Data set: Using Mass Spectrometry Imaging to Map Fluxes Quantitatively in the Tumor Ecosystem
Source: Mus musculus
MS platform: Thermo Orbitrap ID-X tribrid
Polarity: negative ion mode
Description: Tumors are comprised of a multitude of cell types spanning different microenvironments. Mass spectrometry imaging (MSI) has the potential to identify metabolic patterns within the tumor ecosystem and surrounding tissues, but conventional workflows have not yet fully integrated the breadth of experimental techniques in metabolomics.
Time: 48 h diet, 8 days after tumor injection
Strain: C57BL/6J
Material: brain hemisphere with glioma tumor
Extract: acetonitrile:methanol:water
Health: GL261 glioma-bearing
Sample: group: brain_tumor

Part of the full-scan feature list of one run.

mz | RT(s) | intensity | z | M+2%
112.986 | 40 | 4.3e4 | - | -
834.528 | 41 | 4.5e6 | 1 | 19
416.761 | 41 | 9.5e5 | 2 | -
325.184 | 41 | 3.6e5 | 1 | -
788.544 | 41 | 3.3e5 | 1 | 44
339.200 | 41 | 1.7e5 | 1 | -
840.547 | 41 | 1.5e5 | 1 | 27
473.283 | 41 | 1.4e5 | 1 | -
418.266 | 41 | 1.3e5 | 2 | -
786.528 | 41 | 1.3e5 | 1 | -
465.304 | 41 | 1.2e5 | - | -
810.527 | 41 | 9.9e4 | - | -
761.493 | 41 | 7.8e4 | - | -
92.726 | 41 | 7.0e4 | - | -
889.627 | 41 | 6.3e4 | - | -
393.768 | 41 | 6.2e4 | - | -
838.563 | 41 | 4.9e4 | - | -
103.039 | 41 | 4.8e4 | - | -
748.486 | 41 | 4.6e4 | 2 | -
92.838 | 41 | 4.2e4 | - | -
763.518 | 41 | 4.0e4 | - | -
303.233 | 43 | 1.6e7 | 1 | 9
283.264 | 43 | 1.0e7 | 1 | 8
281.249 | 43 | 5.5e6 | 1 | 12
327.233 | 43 | 3.6e6 | 1 | 5
255.229 | 43 | 5.3e5 | 1 | -
261.253 | 43 | 4.6e5 | - | -
885.548 | 43 | 4.5e5 | 1 | 37
264.263 | 43 | 4.1e5 | - | -
266.270 | 43 | 3.8e5 | - | -
888.559 | 43 | 3.2e5 | 1 | 52
269.280 | 43 | 3.0e5 | - | -
311.169 | 43 | 2.7e5 | 1 | -
265.148 | 43 | 2.6e5 | - | -
293.298 | 43 | 2.3e5 | - | -
295.304 | 43 | 2.2e5 | - | -
255.227 | 43 | 2.1e5 | 1 | -
305.248 | 43 | 2.0e5 | - | -
331.264 | 43 | 2.0e5 | - | -
293.169 | 43 | 2.0e5 | - | -
297.311 | 43 | 2.0e5 | - | -
291.291 | 43 | 1.6e5 | - | -
239.068 | 43 | 1.5e5 | - | -
307.255 | 43 | 1.5e5 | 1 | -
294.301 | 43 | 1.4e5 | - | -
293.289 | 43 | 1.4e5 | - | -
329.248 | 43 | 1.4e5 | 1 | -
199.170 | 43 | 1.4e5 | - | -
269.249 | 43 | 1.3e5 | 1 | -
292.295 | 43 | 1.3e5 | - | -
297.153 | 43 | 1.3e5 | 1 | -
296.308 | 43 | 1.2e5 | - | -
289.275 | 43 | 1.2e5 | - | -
333.271 | 43 | 1.2e5 | 1 | 18
289.285 | 43 | 1.1e5 | - | -
287.278 | 43 | 1.1e5 | - | -
291.282 | 43 | 1.1e5 | - | -
309.280 | 43 | 1.1e5 | 1 | -
290.288 | 43 | 1.0e5 | - | -
294.292 | 43 | 1.0e5 | - | -
284.260 | 43 | 1.0e5 | - | -
295.295 | 43 | 1.0e5 | - | -
329.269 | 43 | 9.6e4 | - | -
299.318 | 43 | 9.5e4 | - | -
270.283 | 43 | 9.4e4 | - | -
301.238 | 43 | 8.9e4 | - | -
284.259 | 43 | 8.7e4 | - | -
292.286 | 43 | 8.7e4 | - | -
306.252 | 43 | 8.0e4 | - | -
307.264 | 43 | 8.0e4 | - | -
332.267 | 43 | 7.9e4 | - | -
298.315 | 43 | 7.8e4 | - | -
860.526 | 43 | 7.7e4 | - | -
331.255 | 43 | 7.7e4 | 1 | -
309.271 | 43 | 7.5e4 | - | -
290.279 | 43 | 7.1e4 | - | -
894.580 | 43 | 7.0e4 | 1 | 97
288.272 | 43 | 6.8e4 | - | -
263.251 | 43 | 6.8e4 | - | -
297.302 | 43 | 6.4e4 | - | -
288.281 | 43 | 6.4e4 | - | -
92.727 | 43 | 6.1e4 | - | -
311.286 | 43 | 6.1e4 | - | -
806.547 | 43 | 5.6e4 | - | -
249.150 | 43 | 4.5e4 | - | -
813.540 | 43 | 4.4e4 | - | -
899.595 | 43 | 4.4e4 | - | -
832.513 | 43 | 4.3e4 | 1 | -
858.522 | 43 | 4.3e4 | - | -
75.808 | 43 | 4.0e4 | - | -
293.176 | 45 | 1.2e7 | 1 | 1
255.233 | 45 | 8.8e6 | 1 | 3
236.106 | 45 | 1.8e6 | 1 | -
279.233 | 45 | 1.8e6 | 1 | 9
171.138 | 45 | 9.0e5 | 1 | -
239.129 | 45 | 7.1e5 | 1 | -
253.218 | 45 | 6.2e5 | 1 | 9
265.267 | 45 | 6.1e5 | - | -
263.260 | 45 | 5.9e5 | - | -
267.273 | 45 | 5.6e5 | - | -
103.040 | 45 | 4.3e5 | 1 | -
227.202 | 45 | 3.5e5 | 1 | -
262.257 | 45 | 3.3e5 | - | -
313.238 | 45 | 2.8e5 | 1 | -
213.186 | 45 | 2.3e5 | 1 | -
260.250 | 45 | 2.3e5 | - | -
268.277 | 45 | 2.3e5 | - | -
259.247 | 45 | 2.2e5 | - | -
76.970 | 45 | 1.8e5 | - | -
309.171 | 45 | 1.5e5 | - | -
241.217 | 45 | 1.3e5 | - | -
248.080 | 45 | 1.2e5 | 2 | -
185.154 | 45 | 1.2e5 | 1 | -
173.496 | 45 | 1.2e5 | - | -
258.243 | 45 | 1.0e5 | - | -
301.217 | 45 | 9.9e4 | 1 | 63
277.217 | 45 | 9.0e4 | 1 | -
271.287 | 45 | 8.8e4 | - | -
287.269 | 45 | 7.8e4 | - | -
296.299 | 45 | 6.7e4 | - | -
261.244 | 45 | 4.9e4 | - | -
196.142 | 45 | 4.5e4 | - | -
262.248 | 45 | 4.5e4 | - | -
765.519 | 45 | 4.4e4 | - | -
271.228 | 45 | 4.3e4 | - | -
264.254 | 45 | 4.1e4 | - | -
89.024 | 45 | 4.0e4 | - | -
303.249 | 45 | 4.0e4 | - | -
199.170 | 46 | 5.2e5 | 1 | -
220.147 | 46 | 2.0e5 | 1 | -
143.107 | 46 | 1.7e5 | 1 | -
222.158 | 46 | 1.4e5 | - | -
173.495 | 46 | 1.0e5 | - | -
746.512 | 46 | 9.5e4 | 1 | -
774.544 | 46 | 7.4e4 | 1 | 28
790.545 | 46 | 6.5e4 | - | -
762.508 | 46 | 5.2e4 | - | -
187.134 | 46 | 5.1e4 | - | -
285.223 | 46 | 4.1e4 | - | -
157.123 | 48 | 1.4e7 | 1 | -
158.125 | 48 | 1.4e5 | - | -
169.123 | 48 | 9.8e4 | - | -
173.118 | 48 | 9.8e4 | - | -
766.539 | 48 | 7.7e4 | 1 | -
336.327 | 48 | 6.8e4 | - | -
203.129 | 48 | 6.3e4 | - | -
171.136 | 48 | 5.6e4 | - | -
794.554 | 48 | 5.5e4 | 1 | -
772.530 | 48 | 5.0e4 | 1 | -
351.217 | 48 | 4.3e4 | - | -
171.102 | 48 | 4.2e4 | - | -
155.108 | 50 | 1.4e5 | - | -
199.007 | 50 | 5.6e4 | - | -
129.091 | 50 | 4.8e4 | - | -
144.111 | 51 | 2.1e5 | - | -
820.570 | 51 | 1.2e5 | 1 | 18
159.103 | 51 | 7.8e4 | - | -
185.118 | 51 | 5.5e4 | - | -
103.040 | 53 | 5.3e5 | - | -
171.103 | 53 | 2.8e5 | 1 | -
242.176 | 53 | 2.3e5 | 1 | -
205.160 | 53 | 8.0e4 | 1 | -
129.056 | 53 | 5.8e4 | - | -
175.098 | 53 | 4.6e4 | - | -
201.113 | 53 | 4.1e4 | - | -
91.022 | 55 | 2.1e5 | 1 | -
157.087 | 55 | 6.6e4 | - | -
89.024 | 55 | 5.4e4 | - | -
226.181 | 55 | 4.0e4 | 1 | -
313.119 | 55 | 4.0e4 | 1 | -
183.103 | 56 | 5.2e4 | - | -
189.113 | 56 | 5.2e4 | - | -
524.278 | 56 | 4.0e4 | 1 | 12
243.045 | 56 | 3.9e4 | - | -
187.098 | 58 | 7.4e5 | - | -
103.039 | 58 | 4.3e4 | - | -
115.076 | 60 | 4.1e5 | 1 | -
147.085 | 60 | 7.5e4 | - | -
187.096 | 60 | 7.3e4 | - | -
482.254 | 60 | 7.2e4 | 2 | -
191.129 | 60 | 7.0e4 | - | -
94.981 | 61 | 4.0e5 | - | -
556.325 | 61 | 8.3e4 | 1 | 14
166.054 | 63 | 4.8e4 | - | -
91.022 | 65 | 3.0e5 | - | -
85.030 | 65 | 4.1e4 | - | -
89.025 | 66 | 2.2e5 | 1 | -
121.029 | 66 | 5.8e4 | - | -
193.063 | 68 | 4.8e4 | - | -
166.054 | 70 | 5.4e4 | 1 | 3
94.981 | 72 | 4.7e5 | - | -
75.009 | 72 | 3.8e5 | 1 | -
92.034 | 74 | 9.5e4 | - | -
116.928 | 74 | 5.0e4 | - | -
75.009 | 81 | 5.9e5 | 1 | 1
75.008 | 81 | 9.0e4 | - | -
76.970 | 83 | 1.5e5 | - | -
75.009 | 85 | 5.1e5 | 1 | -
103.040 | 85 | 1.1e5 | - | -
116.928 | 87 | 7.1e4 | - | -
115.003 | 91 | 8.5e4 | 1 | -
92.034 | 93 | 1.2e6 | - | -
76.970 | 93 | 1.6e5 | - | -
91.022 | 93 | 1.3e5 | - | -
90.028 | 93 | 1.1e5 | - | -
112.985 | 93 | 4.2e4 | - | -
116.928 | 97 | 2.1e5 | - | -
91.031 | 99 | 1.6e5 | - | -
89.024 | 100 | 4.1e5 | - | -
99.926 | 100 | 4.9e4 | - | -
116.928 | 106 | 2.8e5 | - | -
112.985 | 106 | 7.1e4 | 1 | -
99.926 | 106 | 5.3e4 | - | -
90.019 | 110 | 1.5e5 | - | -
76.970 | 112 | 2.1e5 | - | -
103.040 | 112 | 1.7e5 | 1 | -
91.022 | 112 | 1.4e5 | 1 | -
89.016 | 112 | 8.3e4 | - | -
193.062 | 112 | 4.2e4 | - | -
89.024 | 113 | 1.1e6 | - | -
94.980 | 113 | 5.2e5 | - | -
91.031 | 113 | 4.5e5 | 1 | -
92.033 | 113 | 4.2e5 | - | -
482.255 | 113 | 1.3e5 | 2 | -
483.759 | 113 | 5.4e4 | 2 | -
89.025 | 117 | 9.2e5 | - | -
218.103 | 117 | 1.3e5 | 1 | -
92.034 | 121 | 4.8e6 | 1 | -
89.024 | 121 | 1.0e6 | 1 | -
91.031 | 121 | 4.3e5 | - | -
190.052 | 121 | 7.2e4 | - | -
89.024 | 122 | 1.3e6 | 1 | -
193.062 | 122 | 2.2e5 | - | -
90.028 | 124 | 4.8e5 | - | -
91.031 | 126 | 6.3e5 | - | -
92.034 | 130 | 8.1e6 | 1 | 1
89.025 | 130 | 2.1e6 | - | -
92.034 | 130 | 1.0e6 | 1 | 5
91.031 | 130 | 9.2e5 | - | -
90.028 | 130 | 6.4e5 | - | -
193.062 | 130 | 3.7e5 | - | -
190.052 | 130 | 2.2e5 | - | -
192.059 | 130 | 7.0e4 | - | -
192.066 | 130 | 6.9e4 | - | -
191.055 | 130 | 5.4e4 | - | -
76.970 | 131 | 1.3e5 | - | -
181.051 | 131 | 7.1e4 | 1 | -
94.981 | 139 | 5.2e5 | - | -
91.022 | 139 | 8.9e4 | - | -
76.970 | 141 | 1.9e5 | - | -
134.047 | 146 | 1.3e5 | - | -
152.002 | 148 | 3.5e5 | 1 | 4
94.981 | 150 | 6.3e5 | - | -
135.050 | 152 | 1.1e5 | - | -
137.057 | 152 | 6.4e4 | - | -
103.040 | 156 | 2.7e5 | - | -
137.057 | 158 | 9.3e4 | 1 | 10
193.062 | 158 | 4.5e4 | - | -
138.060 | 158 | 4.0e4 | - | -
134.047 | 159 | 1.3e6 | 1 | 13
107.036 | 159 | 4.0e4 | 1 | 9
266.090 | 165 | 5.6e4 | 1 | 7
76.970 | 168 | 3.0e5 | - | -
132.049 | 170 | 4.3e4 | - | -
482.349 | 172 | 4.0e5 | 1 | 4
91.022 | 172 | 1.9e5 | - | -
124.991 | 172 | 1.3e5 | 1 | 3
191.020 | 172 | 4.0e4 | - | -
128.035 | 174 | 7.6e4 | - | -
131.045 | 174 | 6.4e4 | 1 | -
166.054 | 174 | 5.4e4 | - | -
130.042 | 174 | 5.1e4 | 1 | 11
112.052 | 174 | 4.9e4 | - | -
94.981 | 175 | 9.4e5 | - | -
76.969 | 175 | 6.7e4 | - | -
133.052 | 177 | 6.0e4 | - | -
76.970 | 179 | 3.9e5 | - | -
255.233 | 179 | 1.0e5 | 1 | -
95.980 | 179 | 4.5e4 | 1 | -
103.040 | 181 | 4.6e5 | - | -
75.009 | 181 | 8.7e4 | - | -
128.035 | 181 | 7.7e4 | - | -
283.264 | 181 | 7.2e4 | 1 | -
132.049 | 181 | 5.8e4 | - | -
94.050 | 181 | 4.6e4 | - | -
454.317 | 182 | 2.8e6 | 1 | 4
847.641 | 182 | 8.1e4 | 1 | 16
452.338 | 184 | 7.2e4 | 1 | -
75.009 | 186 | 3.0e5 | - | -
438.323 | 186 | 2.7e5 | 1 | 4
75.008 | 186 | 4.0e4 | - | -
94.981 | 187 | 7.7e5 | - | -
111.020 | 187 | 1.9e5 | 1 | -
91.022 | 187 | 1.9e5 | - | -
114.030 | 187 | 1.4e5 | 1 | -
113.027 | 187 | 1.2e5 | - | -
115.033 | 187 | 7.7e4 | - | -
171.066 | 187 | 5.4e4 | 1 | -
166.054 | 187 | 5.2e4 | - | -
251.079 | 187 | 4.0e4 | 1 | -
103.040 | 189 | 4.1e5 | - | -
252.093 | 189 | 6.8e4 | - | -
247.076 | 189 | 5.7e4 | - | -
243.062 | 191 | 2.2e5 | 1 | 10
135.031 | 191 | 1.7e5 | - | -
250.086 | 191 | 1.6e5 | - | -
249.083 | 191 | 1.5e5 | - | -
112.023 | 191 | 1.1e5 | - | -
248.079 | 191 | 1.1e5 | - | -
246.072 | 191 | 4.1e4 | - | -
75.009 | 192 | 4.4e5 | 1 | 1
251.089 | 192 | 1.6e5 | - | -
136.034 | 192 | 9.2e4 | 1 | -
92.034 | 196 | 2.4e5 | - | -
171.066 | 196 | 2.0e5 | 1 | -
148.052 | 196 | 5.9e4 | - | -
146.046 | 196 | 5.1e4 | - | -
127.076 | 196 | 4.5e4 | 1 | -
135.031 | 199 | 5.7e5 | 1 | 28
80.917 | 199 | 1.9e5 | - | -
136.034 | 199 | 1.8e5 | 1 | 6
78.919 | 199 | 1.7e5 | - | -
138.041 | 199 | 1.1e5 | - | -
92.025 | 199 | 8.4e4 | - | -
139.045 | 199 | 4.6e4 | - | -
528.356 | 199 | 4.4e4 | 1 | -
103.040 | 201 | 4.0e5 | 1 | -
76.970 | 201 | 3.7e5 | - | -
199.092 | 204 | 1.6e5 | - | -
164.071 | 208 | 4.1e4 | - | -
199.092 | 211 | 2.3e5 | 1 | 2
193.072 | 211 | 4.3e4 | 1 | -
112.986 | 213 | 6.3e4 | - | -
166.054 | 213 | 4.6e4 | - | -
819.610 | 216 | 5.6e4 | 1 | 16
164.072 | 218 | 4.9e5 | 1 | -
426.273 | 218 | 6.8e4 | 1 | -
426.286 | 220 | 2.9e6 | 1 | 3
94.981 | 220 | 9.0e5 | - | -
103.040 | 220 | 4.8e5 | 1 | 1
76.970 | 220 | 3.7e5 | - | -
410.291 | 220 | 3.6e5 | - | -
424.307 | 220 | 9.4e4 | - | -
129.019 | 220 | 8.2e4 | - | -
791.578 | 220 | 6.8e4 | 1 | 17
166.054 | 220 | 6.3e4 | - | -
76.969 | 222 | 7.7e4 | - | -
426.277 | 223 | 1.8e5 | 1 | -
411.295 | 227 | 7.9e4 | 1 | -
126.905 | 227 | 4.4e4 | - | -
129.019 | 228 | 9.2e4 | 1 | 4
166.054 | 228 | 6.4e4 | 1 | -
173.009 | 228 | 4.5e4 | - | -
191.020 | 228 | 4.0e4 | - | -
708.349 | 230 | 5.9e4 | 3 | -
153.033 | 232 | 7.5e4 | 1 | 18
152.029 | 232 | 7.0e4 | - | -
103.040 | 234 | 3.5e5 | - | -
151.026 | 234 | 3.0e5 | - | -
154.036 | 235 | 6.1e4 | - | -
76.970 | 237 | 2.3e5 | - | -
92.034 | 237 | 1.4e5 | - | -
130.087 | 237 | 1.3e5 | 1 | -
152.029 | 237 | 1.0e5 | 1 | -
153.033 | 237 | 9.3e4 | - | -
94.980 | 241 | 6.7e4 | - | -
400.262 | 241 | 6.5e4 | 1 | 30
130.087 | 244 | 3.7e5 | 1 | -
134.894 | 248 | 1.9e5 | - | -
136.892 | 248 | 6.3e4 | - | -
267.069 | 248 | 6.1e4 | 1 | 13
267.074 | 249 | 7.3e5 | 1 | 18
272.090 | 249 | 4.8e5 | - | -
103.040 | 249 | 2.9e5 | - | -
273.094 | 249 | 1.9e5 | - | -
274.097 | 249 | 1.5e5 | - | -
271.087 | 249 | 1.5e5 | - | -
270.084 | 249 | 1.3e5 | - | -
275.100 | 249 | 8.9e4 | - | -
226.993 | 251 | 6.2e4 | 1 | 36
303.050 | 253 | 4.7e4 | 1 | 34
103.040 | 255 | 2.6e5 | - | -
134.895 | 255 | 2.0e5 | - | -
129.019 | 255 | 6.1e4 | 1 | -
136.892 | 255 | 5.8e4 | - | -
226.997 | 256 | 9.7e5 | 1 | 32
233.017 | 256 | 2.0e5 | - | -
208.986 | 256 | 6.9e4 | 1 | 32
96.970 | 256 | 6.7e4 | - | -
230.006 | 256 | 4.9e4 | - | -
226.993 | 258 | 1.1e5 | 1 | 18
139.043 | 258 | 7.5e4 | - | -
235.014 | 258 | 6.6e4 | - | -
226.013 | 258 | 4.1e4 | - | -
136.892 | 260 | 5.4e4 | - | -
173.009 | 260 | 4.3e4 | - | -
135.030 | 260 | 4.1e4 | 1 | -
92.034 | 264 | 1.2e5 | - | -
166.054 | 264 | 6.3e4 | - | -
94.981 | 265 | 5.8e5 | - | -
